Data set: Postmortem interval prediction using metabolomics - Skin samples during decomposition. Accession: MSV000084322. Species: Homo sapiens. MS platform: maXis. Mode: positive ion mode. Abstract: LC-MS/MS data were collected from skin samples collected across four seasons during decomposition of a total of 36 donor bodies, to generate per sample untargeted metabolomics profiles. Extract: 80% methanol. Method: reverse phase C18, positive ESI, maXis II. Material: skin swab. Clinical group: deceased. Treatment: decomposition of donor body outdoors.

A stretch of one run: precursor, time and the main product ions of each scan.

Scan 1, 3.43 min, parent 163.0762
strong (>30%): 105.010 163.073
medium (5-30%): 100.984 105.077 119.994 130.978 131.044

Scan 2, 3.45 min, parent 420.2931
strong (>30%): 149.059 229.147 285.167 420.298
medium (5-30%): 211.100 230.144 233.052 233.080 267.155 293.198

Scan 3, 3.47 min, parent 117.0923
strong (>30%): 117.093
medium (5-30%): 89.058

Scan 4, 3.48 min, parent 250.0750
strong (>30%): 95.042 129.058 130.062 141.091 189.076 201.092 218.074 235.084 250.079
medium (5-30%): 149.010

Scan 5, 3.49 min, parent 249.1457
strong (>30%): 249.145
medium (5-30%): 129.051
weak (<5%): 160.987 165.118 175.133 178.118 187.131 188.129 189.076 232.132

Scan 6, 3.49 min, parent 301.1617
strong (>30%): 107.048 227.131 283.156
medium (5-30%): 81.060 99.033 111.077 133.066 168.045 223.068 284.113

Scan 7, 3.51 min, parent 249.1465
strong (>30%): 249.145
medium (5-30%): 115.088 161.096 177.145 178.057 190.074 192.033 206.161 214.965 215.021

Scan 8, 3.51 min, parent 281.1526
strong (>30%): 107.048 133.066 187.114 281.149
medium (5-30%): 147.085 161.095 187.084 215.010 219.122 247.133

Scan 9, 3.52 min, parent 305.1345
strong (>30%): 305.135
medium (5-30%): 105.039 123.055 155.103 164.115 169.088 185.036 201.051 241.082 277.104

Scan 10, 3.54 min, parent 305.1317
strong (>30%): 95.092 137.056 164.067 165.052 205.109 225.122 227.060 265.128 271.162 287.139

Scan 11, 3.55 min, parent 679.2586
strong (>30%): 337.103 365.138
medium (5-30%): 273.149 335.184 337.163 338.109 365.188 366.141
weak (<5%): 167.106 367.214

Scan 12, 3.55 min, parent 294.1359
strong (>30%): 109.060 149.061 183.067 183.105 197.138 211.102 221.110 233.039 277.105 292.166

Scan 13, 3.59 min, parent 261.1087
strong (>30%): 93.073 113.058 153.092 173.114 203.077 215.129 224.167 227.167 235.133 241.173

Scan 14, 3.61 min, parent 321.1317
strong (>30%): 321.132
medium (5-30%): 107.055 107.082 145.073 162.983 208.097 241.130 243.134 304.158 319.160

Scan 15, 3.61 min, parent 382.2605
strong (>30%): 290.205 382.260
medium (5-30%): 133.100 183.097 227.043 239.152 262.215 331.214 380.187 380.255

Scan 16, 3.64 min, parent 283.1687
strong (>30%): 107.053 139.106 163.145 189.130 200.162 209.071 212.071 281.147 281.230
medium (5-30%): 211.075

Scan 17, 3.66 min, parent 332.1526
strong (>30%): 149.061
medium (5-30%): 98.977 105.036 127.115 172.110 180.027 199.087 205.079 215.953 279.183

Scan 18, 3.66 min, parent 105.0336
strong (>30%): 105.034
medium (5-30%): 105.008 105.070

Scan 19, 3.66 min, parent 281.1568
strong (>30%): 281.153
medium (5-30%): 107.047 117.075 147.087 211.075 234.151 263.121 263.177 265.115 279.154

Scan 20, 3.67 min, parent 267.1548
strong (>30%): 267.154
medium (5-30%): 107.085 160.985 161.084 165.093 175.106 205.091 205.123 248.241 248.947

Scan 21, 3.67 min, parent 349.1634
strong (>30%): 349.158
medium (5-30%): 149.063 173.119 187.098 193.053 203.115 205.114 333.221 347.143 347.263

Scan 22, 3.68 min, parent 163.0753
strong (>30%): 163.078
medium (5-30%): 93.076 105.034 107.050

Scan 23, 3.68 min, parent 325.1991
strong (>30%): 143.106 149.074 167.118 210.134 249.152 273.176 291.189 309.211 323.152 323.195

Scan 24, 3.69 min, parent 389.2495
strong (>30%): 389.248
weak (<5%): 121.101 169.087 186.078 233.074 245.134 251.120 263.160 287.169 387.174

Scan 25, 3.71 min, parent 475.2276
strong (>30%): 249.109
medium (5-30%): 131.054 193.088 227.124 233.076 265.144 266.122 267.144 320.178 473.227

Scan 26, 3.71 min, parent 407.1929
strong (>30%): 107.045 109.064 227.112 251.098 251.118 252.066 341.204 388.236 405.178 405.220

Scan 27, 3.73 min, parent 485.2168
strong (>30%): 485.215
medium (5-30%): 233.078 483.279
weak (<5%): 133.085 149.100 162.096 177.970 247.106 261.102 327.219

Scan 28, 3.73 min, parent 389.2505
strong (>30%): 389.248
medium (5-30%): 167.078 217.085 235.094 285.157 337.096 351.131 369.137 370.131 373.176

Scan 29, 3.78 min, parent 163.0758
strong (>30%): 105.033 163.078
medium (5-30%): 119.088 131.966 136.118

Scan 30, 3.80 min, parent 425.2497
strong (>30%): 425.252
medium (5-30%): 335.233 423.199 423.240
weak (<5%): 115.076 167.107 241.151 335.184 363.181 371.150

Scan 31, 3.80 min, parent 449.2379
strong (>30%): 167.070 233.075 245.142 291.194 308.111 411.206 413.227 429.217 431.223 447.236

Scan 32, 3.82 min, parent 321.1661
strong (>30%): 321.164
medium (5-30%): 185.031 203.069 216.089 262.105 262.144 277.132 291.132 319.105 319.157

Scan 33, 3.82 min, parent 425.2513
strong (>30%): 423.198 423.246 425.248
medium (5-30%): 123.084 163.072 171.104 185.103 237.078 250.150 391.236

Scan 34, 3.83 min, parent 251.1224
strong (>30%): 251.122
medium (5-30%): 95.043 208.051 233.118
weak (<5%): 111.076 127.077 176.080 211.067 232.147 242.091

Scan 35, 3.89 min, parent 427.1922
strong (>30%): 425.210 427.193
medium (5-30%): 110.041 155.111 165.096 205.124 222.138 223.199 322.953 377.239

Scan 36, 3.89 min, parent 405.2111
strong (>30%): 209.155 213.117 214.115 217.141 227.123 231.115 243.119 245.143 329.207 387.198

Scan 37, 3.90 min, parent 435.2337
strong (>30%): 233.071 433.218 435.233
medium (5-30%): 253.153 269.186 335.186 371.245 395.203 433.151 433.256

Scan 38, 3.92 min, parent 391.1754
strong (>30%): 391.175
medium (5-30%): 93.063 227.128 231.124 233.086 245.136 355.210 373.220 374.228 389.196

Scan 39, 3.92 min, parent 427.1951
strong (>30%): 425.214 427.195
medium (5-30%): 83.054 143.110 245.154 271.075 285.109 352.191 410.220 425.264

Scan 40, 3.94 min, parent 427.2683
strong (>30%): 425.203 427.266
medium (5-30%): 143.102 217.112 227.166 234.086 239.146 251.098 373.213 409.193

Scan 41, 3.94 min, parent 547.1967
strong (>30%): 337.106
medium (5-30%): 163.063 233.070 261.109 307.148 335.155 338.073 338.117
weak (<5%): 233.989 309.169

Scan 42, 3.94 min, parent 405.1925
strong (>30%): 122.076 149.095 227.127 233.074 233.129 249.109 373.221 386.254 403.291 403.327

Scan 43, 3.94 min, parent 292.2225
strong (>30%): 292.224
medium (5-30%): 100.064 135.076 163.108 175.073 175.146 210.190 272.197 274.224 290.210

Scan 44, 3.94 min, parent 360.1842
strong (>30%): 163.076
medium (5-30%): 105.040 131.076 164.077 178.983 190.044 212.082 261.097 301.198 330.203

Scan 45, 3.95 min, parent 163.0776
strong (>30%): 163.076
medium (5-30%): 105.034
weak (<5%): 91.057 104.997 106.036 135.043

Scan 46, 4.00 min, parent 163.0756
strong (>30%): 105.035 163.076

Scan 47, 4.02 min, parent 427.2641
strong (>30%): 427.263
medium (5-30%): 117.091 121.096 162.996 163.079 215.100 341.688 358.179 425.248 425.297

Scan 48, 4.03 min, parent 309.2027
strong (>30%): 105.032 131.087 177.127 275.193 287.686 291.191 307.179 309.199
medium (5-30%): 247.145 293.206

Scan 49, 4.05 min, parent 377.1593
strong (>30%): 258.100
medium (5-30%): 105.035 160.992 179.002 191.057 197.009 215.019 260.107 295.084 313.095

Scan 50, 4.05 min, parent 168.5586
strong (>30%): 105.036
medium (5-30%): 95.083 104.974 109.067 129.122

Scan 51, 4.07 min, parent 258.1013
strong (>30%): 105.033 160.987 163.060 163.076 164.078 197.015 215.001 215.024 258.098
medium (5-30%): 211.027

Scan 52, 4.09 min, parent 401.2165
strong (>30%): 97.111 109.100 113.099 163.078 227.132 266.082 288.209 295.089 381.197 399.245

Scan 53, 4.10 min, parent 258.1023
strong (>30%): 105.035 117.094 160.990 164.079 197.011 215.018 240.122 240.190
medium (5-30%): 239.137 258.102

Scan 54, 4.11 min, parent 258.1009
strong (>30%): 105.034 160.991 163.079 164.078 197.009 215.022 240.128 258.098
medium (5-30%): 179.002 239.128

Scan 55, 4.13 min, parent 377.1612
strong (>30%): 258.101
medium (5-30%): 105.031 149.059 160.982 179.004 215.019 259.102 277.074 295.084 313.099

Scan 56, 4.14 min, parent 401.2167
strong (>30%): 401.220
medium (5-30%): 163.078 173.019 227.139 259.143 291.204 314.185 381.220 385.220 399.311

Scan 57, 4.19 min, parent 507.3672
strong (>30%): 267.156 277.218 295.222
medium (5-30%): 133.079 181.105 228.135 229.139 296.228 489.370 505.295

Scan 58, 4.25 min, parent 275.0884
strong (>30%): 275.085
medium (5-30%): 161.096 188.123 201.161 209.127 233.998 235.123 259.092 262.095 273.250

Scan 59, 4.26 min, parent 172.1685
strong (>30%): 172.172
medium (5-30%): 153.100

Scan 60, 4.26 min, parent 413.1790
strong (>30%): 149.060 193.086 203.088 235.127 247.118 307.116 355.178
medium (5-30%): 89.060 295.158 351.128

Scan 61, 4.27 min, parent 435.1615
strong (>30%): 435.161
medium (5-30%): 235.133 377.156
weak (<5%): 175.116 236.141 295.155 317.137 378.168 433.185 433.246

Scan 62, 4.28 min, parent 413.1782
strong (>30%): 95.088 175.115 189.111 209.101 227.129 233.074 235.135 248.124 398.312
medium (5-30%): 295.154

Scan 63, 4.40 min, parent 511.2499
strong (>30%): 511.253
medium (5-30%): 195.116 215.131 250.109 267.121 275.090 283.195 291.160 475.261 509.299

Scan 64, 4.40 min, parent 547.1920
strong (>30%): 337.105
medium (5-30%): 167.106 233.076 261.111 309.163 335.188 338.057 338.104 339.113 545.315

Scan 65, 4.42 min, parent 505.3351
strong (>30%): 505.336
medium (5-30%): 165.091 261.106 503.252
weak (<5%): 205.131 241.136 267.159 277.152 305.188 485.357

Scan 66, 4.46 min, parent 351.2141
strong (>30%): 351.212
medium (5-30%): 349.170 349.193
weak (<5%): 191.102 203.141 205.124 247.088 277.213 332.236 335.218

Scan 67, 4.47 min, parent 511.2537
strong (>30%): 511.254
medium (5-30%): 245.118 267.149 269.127 274.131 355.238 357.172 415.189 509.206 509.269

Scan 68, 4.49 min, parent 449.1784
strong (>30%): 449.175
medium (5-30%): 159.115 272.199 290.205 294.131 306.251 389.198 415.228 429.217 447.219

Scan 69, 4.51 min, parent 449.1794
strong (>30%): 449.177
medium (5-30%): 333.092 447.246
weak (<5%): 83.088 101.025 203.130 259.157 264.163 424.124 430.233

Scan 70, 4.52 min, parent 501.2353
strong (>30%): 261.109
medium (5-30%): 159.111 160.127 201.134 233.080 262.114 265.149 275.141 441.173 441.207

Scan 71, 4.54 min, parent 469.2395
strong (>30%): 233.084 261.114 469.237
medium (5-30%): 123.120 211.090 233.058 234.082 262.105 453.241 467.247

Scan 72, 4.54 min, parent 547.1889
strong (>30%): 337.101
medium (5-30%): 233.058 233.084 335.172 335.203 337.044 338.098 511.259 545.280 545.313

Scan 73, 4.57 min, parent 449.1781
strong (>30%): 449.176
medium (5-30%): 167.102 206.093 229.068 233.067 243.066 243.104 295.088 352.218 447.279

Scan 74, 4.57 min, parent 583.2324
strong (>30%): 583.228
medium (5-30%): 267.147 337.086 463.196 465.199 523.214 580.355 581.270 581.323 581.370

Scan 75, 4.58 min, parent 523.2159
strong (>30%): 119.090 249.158 281.149 387.213 403.171 428.275 463.190 520.285 521.263 521.302

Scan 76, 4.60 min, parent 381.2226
strong (>30%): 381.227
medium (5-30%): 105.036 150.103 159.115 165.052 183.098 191.089 335.219 363.255 379.163

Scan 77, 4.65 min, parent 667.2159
strong (>30%): 337.099 353.095
medium (5-30%): 109.097 135.083 325.174 337.169 338.111 353.203 354.094 665.370

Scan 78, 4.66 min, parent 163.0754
strong (>30%): 163.073
medium (5-30%): 105.013 105.032

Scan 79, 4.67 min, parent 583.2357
strong (>30%): 583.241
medium (5-30%): 267.156 321.167 365.143 403.170 463.195 523.165 523.211 581.221 581.318

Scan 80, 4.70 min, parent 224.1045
strong (>30%): 149.022 177.056
medium (5-30%): 111.051 176.928 178.060
weak (<5%): 95.087 99.081 141.099 189.127 207.138

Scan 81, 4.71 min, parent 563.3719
strong (>30%): 353.093 563.370
medium (5-30%): 525.278 543.282 561.318
weak (<5%): 213.111 233.077 245.130 337.108 401.212

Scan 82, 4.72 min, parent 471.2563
strong (>30%): 233.078 261.110
medium (5-30%): 227.135 245.136 246.145 262.106 283.151 453.257 469.141 469.200

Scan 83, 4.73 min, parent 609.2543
strong (>30%): 609.251
medium (5-30%): 227.138 309.161 429.178 489.203 549.229 550.209
weak (<5%): 261.107 403.205 607.326

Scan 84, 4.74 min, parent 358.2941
strong (>30%): 358.292
medium (5-30%): 77.049 91.057 149.058 163.078 166.086 179.149 203.996 313.237 356.254

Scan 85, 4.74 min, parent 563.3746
strong (>30%): 563.373
medium (5-30%): 233.078 261.111 353.189
weak (<5%): 190.118 323.169 353.098 373.200 561.276 561.345

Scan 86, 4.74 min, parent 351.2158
strong (>30%): 99.042 107.084 113.129 165.048 183.098 197.011 261.132 333.247 349.159 349.203

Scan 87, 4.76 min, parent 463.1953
strong (>30%): 463.192
medium (5-30%): 233.078 245.144 432.224 432.273 461.262
weak (<5%): 229.116 273.168 299.161 461.199

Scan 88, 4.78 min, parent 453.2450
strong (>30%): 453.249
medium (5-30%): 159.098 174.134 209.063 227.134 335.202 421.211 435.243 451.235 451.260

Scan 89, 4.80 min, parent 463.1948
strong (>30%): 463.194
medium (5-30%): 347.112
weak (<5%): 125.045 168.061 170.083 233.083 296.229 445.213 461.211 461.260

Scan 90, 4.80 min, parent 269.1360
strong (>30%): 269.132
medium (5-30%): 107.088 109.095 113.083 136.060 153.126 209.106 251.182 253.220 267.152

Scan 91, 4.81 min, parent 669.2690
strong (>30%): 669.270
medium (5-30%): 169.106 227.136 337.109 353.106 549.229 550.243 609.251 610.254 667.322

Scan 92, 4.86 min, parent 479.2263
strong (>30%): 233.078
medium (5-30%): 149.131 181.042 234.087 269.134 307.197 444.239 477.204 477.245 477.302

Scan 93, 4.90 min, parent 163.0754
strong (>30%): 105.034 163.075

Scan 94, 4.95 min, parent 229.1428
strong (>30%): 109.099 149.059 211.102
medium (5-30%): 105.035 113.093 128.119 137.106 168.100 192.143 211.169

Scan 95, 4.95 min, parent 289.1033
strong (>30%): 289.107
medium (5-30%): 95.077 135.085 155.098 179.082 231.177 235.215 237.168 253.203 287.065

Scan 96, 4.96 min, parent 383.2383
strong (>30%): 219.053 298.108 365.236 365.346 381.208 383.242
medium (5-30%): 221.113 303.172 365.275 381.135

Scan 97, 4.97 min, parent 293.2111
strong (>30%): 163.113 275.197 277.156 277.217
medium (5-30%): 105.065 123.087 161.137 175.107 177.161 193.121

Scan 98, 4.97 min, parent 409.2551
strong (>30%): 409.253
medium (5-30%): 117.092 121.104 142.067 195.145 269.158 362.236 391.269 407.204 407.242

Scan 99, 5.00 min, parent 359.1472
strong (>30%): 163.072 359.142
medium (5-30%): 95.088 105.035 153.095 155.885 179.082 298.124 321.226 341.200

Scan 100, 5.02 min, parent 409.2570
strong (>30%): 165.095 167.097 272.130 286.125 289.222 363.208 375.221 407.157 407.209 407.238
